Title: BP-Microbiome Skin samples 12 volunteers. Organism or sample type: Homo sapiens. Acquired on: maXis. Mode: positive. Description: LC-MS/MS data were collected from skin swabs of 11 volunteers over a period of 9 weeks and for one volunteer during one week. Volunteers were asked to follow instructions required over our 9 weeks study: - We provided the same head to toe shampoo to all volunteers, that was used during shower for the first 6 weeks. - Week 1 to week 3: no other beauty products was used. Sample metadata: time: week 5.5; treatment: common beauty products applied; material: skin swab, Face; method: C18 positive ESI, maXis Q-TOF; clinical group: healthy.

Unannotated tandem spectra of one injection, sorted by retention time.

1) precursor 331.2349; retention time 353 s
85.0701(13) 103.0414(18) 105.0305(23) 125.0923(18)
135.1129(20) 138.0121(9) 139.1095(13) 147.0799(16)
149.0577(100) 149.1315(12) 150.0648(14) 162.0402(18)
189.1092(17) 199.1629(9) 219.0499(14) 220.2106(14)
253.0142(4) 269.1922(20) 271.1985(13) 272.2020(12)
274.1661(12) 295.2271(12) 308.2167(10) 308.8592(12)
311.2079(13) 315.1445(12)

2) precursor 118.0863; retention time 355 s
107.5123(15) 118.0861(100)

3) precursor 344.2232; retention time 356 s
105.0312(55) 106.0353(48) 119.0462(53) 123.1169(42)
127.1418(11) 140.0090(15) 149.0573(52) 163.0742(100)
181.1199(27) 184.8659(35) 203.1241(37) 209.1894(46)
215.1134(62) 233.0844(47) 241.2397(41) 257.2500(60)
263.2308(35) 267.2324(48) 284.3042(40) 291.2646(50)
293.2119(21) 308.1958(45) 311.2605(58) 327.2682(36)
344.2193(48)

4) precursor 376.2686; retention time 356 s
80.9445(23) 95.0791(24) 97.0987(39) 105.0693(22)
121.1025(29) 125.0956(26) 126.1016(22) 127.0902(17)
133.0985(12) 135.0828(23) 136.0828(28) 168.0415(16)
171.0988(20) 173.1173(19) 189.1088(66) 199.1323(12)
200.1348(27) 215.1280(25) 217.1438(80) 218.1486(20)
218.8234(13) 241.1872(17) 255.2420(25) 298.2749(16)
313.2015(18) 317.2832(21) 318.2010(22) 318.2613(20)
318.2932(22) 332.2898(25) 335.1660(23) 356.2541(15)
359.2380(100) 359.3375(20) 360.2556(30) 361.2443(31)

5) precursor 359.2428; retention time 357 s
108.1026(3) 109.0991(28) 110.8775(26) 125.0923(24)
151.0775(27) 153.0952(38) 153.1370(37) 163.0731(60)
164.0761(30) 171.1040(24) 171.1392(38) 173.0938(22)
188.1288(29) 217.1429(100) 217.1973(18) 225.2184(28)
234.1418(19) 239.1632(35) 242.1917(6) 245.0712(29)
254.2458(22) 269.1238(32) 297.2630(30) 302.2674(30)
311.2010(23) 316.2714(28) 316.8054(12) 322.3350(29)
323.2350(20) 335.1442(27) 340.2563(22) 342.2306(16)
354.8522(25) 357.1492(49) 357.2830(9)

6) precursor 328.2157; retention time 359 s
152.9747(26) 169.2188(47) 209.1147(35) 231.2328(100)
233.8986(15) 242.9039(29) 248.2571(34) 248.2966(48)
249.2560(29) 255.2612(49) 262.9247(43) 263.1955(36)
275.2005(33) 292.2835(38) 309.2718(21) 310.1955(18)
324.8132(18)

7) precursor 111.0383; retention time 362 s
87.0023(59) 87.9657(23) 88.0012(49) 88.0213(100)
96.0075(95) 97.0275(56) 99.0114(46) 99.1162(18)
100.0367(83) 108.0241(53)

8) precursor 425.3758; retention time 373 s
135.0436(27) 139.1471(16) 161.0952(19) 169.1153(27)
175.1293(25) 189.1557(28) 197.0532(19) 217.1387(23)
229.1406(26) 244.0763(25) 250.9819(17) 255.1627(20)
263.0535(20) 263.0793(15) 298.1925(24) 301.2866(19)
307.2856(27) 308.2831(21) 311.1659(49) 315.2858(14)
318.1798(17) 322.3110(100) 322.3706(16) 323.3086(65)
365.1111(16) 366.7691(30) 377.7730(31) 385.8876(14)
392.3225(20) 403.1415(15) 406.2088(15) 407.2873(19)
410.2172(31) 423.2885(23) 423.3621(18) 425.3781(64)

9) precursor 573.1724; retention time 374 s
98.9817(8) 99.0826(8) 133.0837(7) 133.1008(16)
137.1307(9) 140.0702(6) 149.0586(9) 180.0620(9)
191.1458(7) 207.1014(10) 221.0995(11) 233.0783(7)
245.1364(7) 261.1032(6) 263.1244(9) 276.1512(8)
284.1131(6) 286.1776(8) 286.9314(7) 291.1865(7)
293.1812(6) 309.1388(7) 323.7176(6) 325.2180(8)
330.9322(9) 361.1636(8) 371.9113(12) 375.2618(6)
407.0986(6) 437.2876(9) 459.2267(8) 511.3472(9)
525.3456(9) 527.9734(10) 571.0281(11) 573.1727(100)

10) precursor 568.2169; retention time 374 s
105.0328(20) 122.0604(22) 145.0497(20) 149.0602(100)
164.0658(18) 172.0570(23) 193.0890(33) 194.0952(20)
204.9926(24) 221.1172(28) 223.1675(23) 231.1067(17)
255.2420(23) 275.1875(24) 281.2421(17) 304.1053(18)
333.1491(22) 341.1034(40) 342.1054(36) 361.1939(19)
365.1983(18) 372.1797(28) 385.1225(24) 389.1842(20)
395.2653(19) 457.2782(29) 480.0898(17) 481.3320(25)
487.3958(23) 488.3794(24) 509.3039(18) 515.1257(17)
527.2565(19) 549.3154(25) 551.3581(28) 557.2552(24)

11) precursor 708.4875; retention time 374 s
107.0695(27) 131.0674(24) 162.1262(21) 177.1105(29)
189.1256(21) 234.1417(30) 239.1385(28) 249.1492(30)
259.1858(21) 259.9929(21) 264.2219(21) 277.2160(36)
282.2197(24) 301.2106(20) 317.2195(22) 330.0359(24)
331.2071(32) 351.1731(21) 356.2953(25) 365.1359(100)
365.1718(34) 366.1373(27) 367.2031(21) 368.1675(26)
371.2177(22) 408.3068(23) 408.9176(27) 449.1438(26)
468.1776(27) 483.1393(21) 483.3224(24) 587.4670(21)
615.3508(27) 647.4473(24) 706.4538(21) 708.4949(57)

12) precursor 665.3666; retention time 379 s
133.0847(11) 137.1355(15) 144.0747(17) 146.0957(21)
147.9928(12) 177.1161(14) 184.0723(13) 207.0101(13)
212.1297(16) 215.1341(18) 247.1922(13) 278.2566(11)
291.2276(10) 331.2473(11) 361.7386(14) 364.1207(13)
365.1355(100) 365.1706(23) 366.1376(34) 372.1686(13)
374.3232(13) 397.2682(11) 399.0770(12) 423.2725(14)
455.2273(16) 456.3563(11) 463.1891(12) 470.9438(11)
471.3235(12) 476.1999(11) 488.3448(12) 597.3673(12)
660.4110(14) 663.3401(19) 663.4138(11) 663.7717(11)

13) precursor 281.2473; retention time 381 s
95.0908(82) 96.0898(73) 97.1000(58) 99.0450(87)
111.1162(66) 121.1026(90) 135.0829(73) 136.1200(25)
149.0963(93) 151.1092(63) 161.1305(72) 166.1682(25)
167.1768(62) 169.1567(69) 175.1504(100) 177.1291(68)
180.1902(63) 181.1601(79) 181.1922(54) 188.1428(80)
189.1612(46) 219.2089(79) 220.2078(54) 232.0658(34)
237.2211(79) 240.9034(62) 245.2274(79) 261.0519(62)
263.1406(92) 263.2330(79) 279.2288(68)

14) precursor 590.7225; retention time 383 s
85.1050(40) 113.0652(42) 120.0787(40) 122.0693(50)
124.0806(43) 133.0827(40) 165.0905(47) 219.1177(42)
221.1173(40) 242.0989(42) 271.1693(41) 304.8860(39)
321.2438(41) 330.7319(47) 336.3208(38) 349.2351(45)
363.1803(39) 365.1376(100) 371.1604(43) 374.7615(41)
396.7886(58) 405.7523(47) 411.9343(60) 419.7622(39)
461.2484(38) 469.3529(62) 509.3356(45) 525.3277(46)
526.2531(42) 532.2532(61) 539.2980(53) 544.6572(46)
584.7160(61) 588.4121(41) 589.1743(43) 590.7194(53)

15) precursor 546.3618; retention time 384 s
85.0995(73) 122.0671(38) 127.1508(47) 128.1513(40)
133.0851(100) 149.0976(37) 155.0991(36) 163.1074(38)
177.1134(74) 194.1231(41) 209.0745(40) 221.1529(39)
231.0918(44) 237.1294(33) 253.2136(39) 289.2632(37)
291.2267(36) 327.2038(36) 333.9590(38) 335.2099(41)
342.6980(38) 347.2579(41) 388.2661(36) 451.3627(35)
458.2989(36) 465.3708(42) 466.3762(39) 468.3884(38)
498.6518(42) 499.3046(45) 506.3208(35) 527.3894(35)
530.3518(38) 542.6874(41) 542.9930(43) 543.3244(70)

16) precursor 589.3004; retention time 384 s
81.0662(22) 89.0543(18) 102.0694(26) 103.0758(29)
133.0856(37) 145.0978(28) 173.1331(19) 177.1107(20)
201.1599(22) 205.0127(18) 227.1290(27) 239.0895(20)
268.1693(23) 287.2078(18) 291.0850(21) 320.2506(19)
331.1966(22) 355.7292(23) 365.8942(18) 374.7655(31)
395.8745(18) 401.1645(30) 440.8119(18) 452.2334(25)
457.2993(24) 469.3918(22) 509.4009(43) 512.2021(18)
529.2537(21) 531.4924(22) 551.3352(21) 584.7147(27)
585.3831(18) 586.3839(32) 587.3722(26) 589.3006(100)

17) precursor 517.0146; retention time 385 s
85.0987(32) 86.1038(34) 93.0720(34) 95.0870(33)
102.0671(48) 124.0833(51) 133.0889(100) 149.1001(32)
151.0996(32) 165.0887(73) 169.1258(34) 171.1015(43)
177.1158(38) 186.1196(50) 188.1102(42) 193.1217(62)
217.1301(34) 221.1381(34) 230.1590(36) 237.2213(37)
243.1550(42) 256.1591(37) 273.2159(33) 291.1631(32)
308.7198(30) 315.1978(38) 330.7337(40) 346.1808(41)
355.2308(31) 367.2759(32) 397.2403(29) 421.3500(98)
425.3567(29) 473.2545(40) 513.3140(33) 515.3505(47)

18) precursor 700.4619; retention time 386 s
97.0648(19) 124.0784(32) 131.0674(18) 133.0890(17)
137.1006(14) 168.1087(14) 173.1148(15) 177.1051(18)
247.2082(15) 255.1565(13) 265.2119(15) 274.1763(14)
281.0323(14) 284.2709(16) 291.2354(14) 299.1856(13)
369.1756(19) 380.8940(19) 384.7212(14) 388.2620(20)
390.2622(18) 455.3375(14) 467.2667(13) 471.8112(15)
605.4137(15) 619.3523(13) 619.4370(38) 645.3799(18)
682.6283(15) 691.9645(15) 692.4412(33) 694.8414(16)
695.4127(19) 697.1594(15) 698.4775(26) 700.4611(100)

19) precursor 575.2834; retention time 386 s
89.0599(7) 116.9667(7) 117.0892(9) 127.0366(8)
133.0826(15) 146.0909(8) 168.0675(8) 169.0870(7)
177.1107(7) 195.0576(7) 199.1126(7) 205.1551(9)
235.1408(6) 235.2048(9) 251.2499(8) 265.0986(6)
288.9218(7) 291.2309(6) 338.2815(7) 339.1962(7)
352.3181(7) 380.2076(6) 437.0802(6) 447.3387(6)
455.3452(6) 455.4011(7) 474.3406(7) 491.3454(8)
494.4259(10) 496.3208(9) 519.2402(6) 557.3403(7)
565.9523(8) 572.0219(7) 572.2644(7) 575.2831(100)

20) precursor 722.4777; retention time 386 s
87.0453(34) 89.0580(39) 121.0641(29) 131.0721(29)
133.0850(77) 135.0044(34) 140.0703(30) 146.0932(39)
155.0991(39) 166.0922(58) 175.1058(35) 177.1132(100)
189.1613(35) 197.1176(30) 199.1238(32) 208.1357(32)
221.1381(30) 247.1796(39) 247.2039(37) 276.1482(29)
291.2363(31) 330.7409(46) 353.2067(30) 387.2481(31)
390.7219(34) 419.2860(31) 457.7799(30) 493.8117(31)
575.2786(44) 601.4370(69) 603.2656(29) 603.4316(29)
605.3767(33) 656.0349(34) 714.9604(34) 722.4775(95)

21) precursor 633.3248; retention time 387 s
111.1163(14) 121.0633(25) 164.1144(15) 165.0861(14)
168.1061(17) 177.1117(34) 178.1111(16) 221.1540(15)
251.0924(15) 255.0835(15) 285.8551(16) 288.9218(14)
291.2361(17) 293.7332(22) 295.2751(15) 311.1416(14)
322.2281(17) 336.2626(17) 339.1486(14) 341.0110(14)
347.1691(16) 352.7473(19) 411.1804(15) 412.2937(16)
419.2942(16) 447.3218(17) 473.3237(14) 513.3721(22)
556.4450(14) 557.4623(23) 570.8814(16) 614.4543(16)
625.9219(28) 626.3952(14) 627.4144(16) 633.3251(100)

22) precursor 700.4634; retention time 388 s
89.0581(56) 98.9027(59) 102.0691(48) 124.0851(60)
133.0849(52) 147.0825(72) 151.0996(50) 163.0821(45)
167.1050(45) 178.1148(45) 208.0697(47) 212.1007(61)
221.1470(49) 227.1967(84) 231.2037(43) 294.3058(42)
295.6887(52) 295.9964(41) 355.2121(44) 366.1377(53)
451.3166(47) 454.2522(52) 485.7169(44) 511.8468(62)
531.5108(50) 601.4733(43) 605.4186(78) 606.4078(61)
619.4304(59) 661.7092(54) 691.9524(74) 692.9510(59)
697.4208(42) 697.9838(46) 698.4273(55) 700.4592(100)

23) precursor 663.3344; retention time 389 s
117.0946(10) 146.0932(9) 151.0800(7) 177.1087(9)
189.1065(10) 221.1350(11) 227.1978(13) 240.0987(8)
261.1740(10) 266.1027(9) 279.1491(7) 291.2240(8)
299.1304(9) 301.1420(10) 309.1179(10) 319.2232(7)
335.2316(8) 365.1391(8) 366.1298(7) 466.0725(9)
475.3366(8) 525.3003(18) 529.8801(7) 530.2509(10)
543.3849(21) 544.3848(23) 562.4176(8) 563.4001(9)
570.3302(8) 583.4509(13) 643.4880(9) 661.3878(8)
661.4470(8) 661.4595(9) 661.4774(10) 663.3342(100)

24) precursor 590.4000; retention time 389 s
108.0923(45) 127.1476(47) 133.0846(100) 144.0770(42)
147.1185(47) 177.1110(42) 188.0991(43) 190.1166(40)
193.1133(48) 209.1175(38) 213.1635(41) 221.1365(42)
222.1442(42) 241.1379(41) 258.1404(44) 267.1804(50)
279.1591(40) 291.2295(53) 297.2493(43) 298.1720(48)
324.2616(41) 407.2111(40) 430.2658(39) 469.3442(41)
495.3840(67) 496.4048(45) 501.2296(48) 512.3765(41)
512.4181(95) 513.4068(40) 532.2806(40) 552.3670(41)
581.8770(77) 582.3922(62) 584.3500(53) 590.4023(45)

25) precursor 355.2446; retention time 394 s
91.0540(18) 99.0609(19) 114.1331(19) 119.0897(50)
141.1618(19) 147.0801(15) 148.1016(29) 153.1617(26)
176.9679(14) 177.0910(100) 178.0959(51) 185.1392(21)
197.2236(27) 220.9312(10) 224.9442(19) 288.9218(18)
295.1522(16) 298.2751(19) 309.2125(18) 320.3254(15)
330.9289(6) 331.2147(18) 331.2906(7) 337.2184(20)
339.1852(22) 339.2255(17) 339.2512(19) 350.3246(34)
353.2665(26) 355.2422(32)

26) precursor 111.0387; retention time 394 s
84.0501(59) 87.0082(94) 98.0071(100) 101.0294(70)

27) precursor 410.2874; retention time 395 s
114.0886(24) 117.0893(25) 133.9371(23) 168.0572(22)
183.1161(15) 230.0746(20) 281.2657(13) 301.2903(26)
303.1946(13) 311.2538(15) 312.8763(17) 333.8719(27)
341.2046(24) 345.2235(4) 349.1759(14) 355.1971(18)
391.0992(14) 391.2172(18) 392.2166(24) 393.2487(6)
395.1630(22) 395.3250(12) 402.3041(10) 410.2870(100)

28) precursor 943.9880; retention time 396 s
113.0631(28) 133.0872(27) 147.0777(33) 177.1149(30)
258.0576(27) 309.2719(25) 338.1024(22) 422.3445(24)
428.2110(34) 435.2742(35) 449.4224(23) 459.2272(23)
467.3354(22) 498.3590(24) 501.1409(22) 542.9237(29)
545.3751(23) 568.4047(23) 634.0829(31) 646.3206(22)
665.0270(24) 709.2471(25) 714.3227(22) 746.9536(23)
752.0858(28) 772.4697(28) 787.3313(25) 803.3765(27)
823.3839(29) 845.3994(27) 876.0876(25) 876.8056(23)
892.0762(22) 900.1218(24) 942.1050(34) 943.9893(100)

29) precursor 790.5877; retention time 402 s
89.0562(40) 117.0936(31) 118.0895(30) 127.1554(26)
131.0721(30) 133.0820(40) 134.0890(45) 168.1113(35)
177.1117(27) 178.1308(39) 187.1054(34) 198.1460(35)
219.1266(29) 231.1009(37) 283.2629(51) 292.2054(28)
301.1695(26) 334.1662(28) 377.1708(38) 405.1601(25)
411.1119(31) 426.3167(30) 437.2756(35) 447.1411(25)
453.2740(39) 459.2911(38) 477.3067(29) 525.1822(25)
571.2139(27) 682.1921(39) 691.8682(34) 694.4904(26)
729.0084(25) 733.4971(31) 787.4540(33) 790.5827(100)

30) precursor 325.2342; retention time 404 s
108.0924(11) 115.0738(12) 159.1208(11) 164.1119(10)
183.1484(12) 187.1028(6) 191.1379(16) 201.0219(15)
205.1197(10) 217.0394(13) 232.1751(9) 261.2192(15)
276.1417(10) 278.2169(13) 283.1593(9) 293.2088(2)
300.1390(12) 301.1715(18) 303.1289(8) 305.1709(12)
307.2546(12) 309.2615(11) 323.2532(9) 325.2390(100)

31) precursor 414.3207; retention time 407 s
95.0482(3) 102.0590(2) 103.0697(3) 113.0589(2)
125.0013(3) 149.1315(2) 158.1152(2) 161.8531(3)
168.9835(3) 170.1145(3) 171.1144(2) 188.1283(100)
189.1302(12) 190.1380(2) 191.1762(2) 203.1129(3)
206.1404(18) 206.7698(2) 207.1350(3) 209.1928(3)
237.9044(3) 249.1775(2) 262.2224(2) 268.2506(4)
284.2574(3) 301.1349(2) 312.7495(2) 321.2296(3)
356.1192(3) 369.3473(2) 378.3203(2) 380.2384(3)
395.1904(2) 395.2180(2) 397.2880(2) 414.3211(32)

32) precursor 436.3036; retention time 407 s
133.0917(8) 140.0655(7) 149.0587(6) 187.0319(11)
190.1304(6) 217.1534(5) 218.1506(7) 222.1384(8)
232.9024(4) 239.1510(9) 241.2244(7) 271.2675(8)
300.1904(5) 312.2786(4) 322.0995(6) 355.1931(6)
362.2603(5) 374.1691(7) 375.2350(9) 377.8388(8)
384.6547(4) 397.1767(4) 399.2656(9) 399.8435(5)
400.3684(5) 401.8535(6) 402.0647(3) 414.1888(5)
415.1887(7) 418.2873(7) 419.3265(7) 421.3547(11)
421.4460(8) 422.3590(8) 423.3949(5) 436.3048(100)

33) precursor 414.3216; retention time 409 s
82.9474(18) 97.0667(19) 132.1051(18) 135.0759(17)
187.7857(20) 188.1300(100) 189.1305(18) 195.7884(6)
198.9919(11) 206.1379(33) 222.9716(13) 239.1417(16)
255.2039(8) 280.8889(11) 283.2610(13) 284.2539(11)
297.2801(11) 301.1417(12) 303.1933(12) 308.9955(8)
314.3052(2) 334.8422(4) 387.2596(10) 390.1795(7)
395.1785(14) 395.2061(13) 414.3249(37)

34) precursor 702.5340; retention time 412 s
109.0991(17) 113.1350(19) 125.9588(21) 127.1508(21)
129.0972(17) 131.0721(19) 133.0835(38) 134.0843(15)
141.1853(21) 146.0980(17) 147.0993(17) 177.1124(20)
178.0405(20) 183.2101(21) 192.0760(17) 226.9492(20)
235.0949(23) 242.1515(16) 282.2533(20) 307.2474(19)
314.0410(18) 323.2530(25) 341.2715(17) 348.7672(16)
430.3278(21) 554.9866(17) 557.1429(17) 620.4656(21)
640.2094(20) 653.3947(18) 667.5050(34) 673.0583(20)
685.4824(29) 685.5471(20) 699.1183(19) 702.5381(100)

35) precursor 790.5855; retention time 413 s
89.0581(18) 97.1019(19) 127.1497(20) 131.0766(15)
133.0839(52) 135.0090(13) 177.1150(20) 178.1174(20)
255.2199(14) 258.0255(15) 272.2670(12) 282.1331(19)
332.9062(18) 333.0622(12) 339.2546(13) 351.0914(12)
353.2327(12) 410.2817(17) 425.3196(21) 483.1876(13)
495.0580(15) 507.0903(19) 529.0751(16) 639.3697(15)
667.1044(14) 685.0661(13) 686.9874(14) 717.0292(15)
721.3734(14) 735.4200(20) 756.4595(13) 773.5460(13)
773.5839(30) 787.5819(15) 788.4803(13) 790.5886(100)

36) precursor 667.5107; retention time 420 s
153.1249(11) 177.1240(11) 233.1849(7) 264.9498(11)
271.0222(11) 285.2237(8) 299.1755(9) 336.2519(11)
337.1008(13) 337.1967(8) 337.2660(8) 339.1268(12)
339.2492(39) 340.2532(11) 340.2956(9) 340.4154(9)
351.2508(100) 351.3073(20) 352.2268(13) 352.2540(51)
354.2575(22) 355.2047(9) 364.2042(12) 367.2722(9)
371.1723(9) 421.7607(8) 469.3619(8) 506.3832(9)
531.3552(8) 585.2872(8) 593.4093(8) 597.4112(10)
619.1992(8) 622.1361(8) 664.2328(8) 664.4583(9)

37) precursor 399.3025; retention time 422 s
80.9464(20) 83.0834(18) 119.0854(15) 127.9524(2)
142.9412(19) 143.0149(14) 175.0743(20) 271.1204(4)
291.2005(15) 296.2882(16) 303.2916(12) 306.2554(9)
315.1555(13) 323.2211(21) 334.7626(12) 339.2293(15)
339.2681(37) 340.2626(18) 341.2130(9) 343.2136(13)
343.2909(13) 344.0464(5) 347.3730(19) 351.9638(14)
360.2543(13) 361.2246(9) 382.3465(7) 383.2425(13)
387.1896(10) 397.1811(16) 397.3078(13) 397.7835(13)
399.3039(100)

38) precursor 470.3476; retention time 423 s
87.0490(79) 89.0601(86) 123.1193(61) 127.1151(71)
133.0845(100) 133.1056(84) 140.0668(73) 142.9364(59)
155.0992(65) 177.1134(74) 187.1544(84) 189.1341(85)
199.1211(74) 210.1136(64) 235.1805(96) 245.1648(65)
289.2261(64) 297.1717(61) 350.8719(62) 362.7259(65)
363.2147(83) 363.2564(70) 369.2942(58) 370.7549(79)
392.0552(70) 415.3268(60) 428.3016(67) 432.2685(74)
437.3464(65) 451.3610(86) 459.2718(67) 459.2998(64)
460.3101(62) 462.3301(74) 464.8293(69) 468.2342(61)

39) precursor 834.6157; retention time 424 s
85.0996(16) 97.0981(13) 131.0699(17) 133.0835(40)
134.0913(16) 146.0933(20) 176.1043(20) 177.1146(15)
181.1951(13) 183.2046(12) 219.1296(19) 226.1206(17)
227.0662(17) 243.1427(17) 265.1699(14) 283.2664(11)
289.2025(14) 297.1707(17) 309.1986(14) 351.2481(12)
367.1846(12) 373.2702(18) 375.2777(13) 376.8969(11)
378.3842(11) 403.3496(16) 434.2174(11) 455.3377(13)
465.3223(17) 471.2514(16) 566.7994(15) 579.3531(13)
738.4806(12) 817.5692(22) 831.4067(12) 834.6077(100)

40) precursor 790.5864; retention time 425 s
80.0243(5) 87.0416(6) 89.0589(6) 90.0665(5)
113.1308(4) 128.9505(4) 133.0834(17) 134.0867(5)
135.1038(5) 175.0927(5) 177.1098(6) 203.1895(5)
207.0130(5) 227.2430(4) 262.9216(4) 267.1677(6)
309.1898(4) 311.2995(4) 333.1569(5) 339.2586(6)
349.2391(5) 353.2151(5) 361.7273(5) 381.1968(4)
410.2821(4) 429.2443(5) 431.2689(5) 471.2352(15)
472.2344(6) 472.2628(4) 591.3578(5) 735.2590(7)
764.4189(6) 773.5648(6) 788.8328(5) 790.5856(100)
